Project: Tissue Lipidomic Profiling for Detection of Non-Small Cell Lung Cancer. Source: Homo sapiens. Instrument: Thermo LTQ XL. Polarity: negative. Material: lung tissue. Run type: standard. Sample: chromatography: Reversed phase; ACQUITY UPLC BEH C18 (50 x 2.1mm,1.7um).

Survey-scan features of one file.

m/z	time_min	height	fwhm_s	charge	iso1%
439.0765	8.14	2.5e4	23	-	-
212.0573	8.14	2.4e4	32	-	-
415.1100	8.14	2.4e4	83	-	-
360.9546	8.14	2.2e4	19	-	-
201.0774	8.14	2.1e4	53	-	-
515.0577	8.14	1.8e4	19	-	-
113.0171	8.17	3.4e4	153	-	-
180.0298	8.17	3.3e4	64	-	-
254.0138	8.17	2.9e4	17	-	-
354.9519	8.17	2.6e4	23	-	-
124.9981	8.17	2.5e4	44	-	-
331.0665	8.17	2.2e4	25	-	-
545.0694	8.17	1.9e4	21	-	-
166.0503	8.17	1.4e4	17	-	-
171.8335	8.21	4.4e4	154	-	-
221.0821	8.21	3.0e4	30	-	-
427.1295	8.21	2.2e4	74	-	-
201.9404	8.21	2.2e4	19	-	-
248.9716	8.21	2.1e4	15	-	-
258.9516	8.24	3.0e4	15	-	-
211.0622	8.24	2.9e4	57	-	-
353.2009	8.24	2.6e4	17	-	-
483.0974	8.24	2.3e4	25	-	-
404.0906	8.24	2.0e4	17	-	-
190.0616	8.24	1.7e4	30	-	-
295.0823	8.28	3.4e4	81	-	-
286.9702	8.28	2.6e4	23	-	-
129.0124	8.28	2.5e4	38	-	-
255.0725	8.28	2.2e4	15	-	-
442.9978	8.28	2.0e4	13	-	-
198.9414	8.28	1.9e4	17	-	-
164.0638	8.31	3.8e4	116	-	-
607.0423	8.31	3.0e4	32	-	-
325.9558	8.31	2.2e4	28	-	-
187.0372	8.31	2.1e4	32	-	-
170.0463	8.31	1.8e4	17	-	-
135.8937	8.35	5.1e4	47	-	-
187.0255	8.35	3.2e4	38	-	-
353.9551	8.35	2.7e4	45	-	-
347.9379	8.35	2.6e4	21	-	-
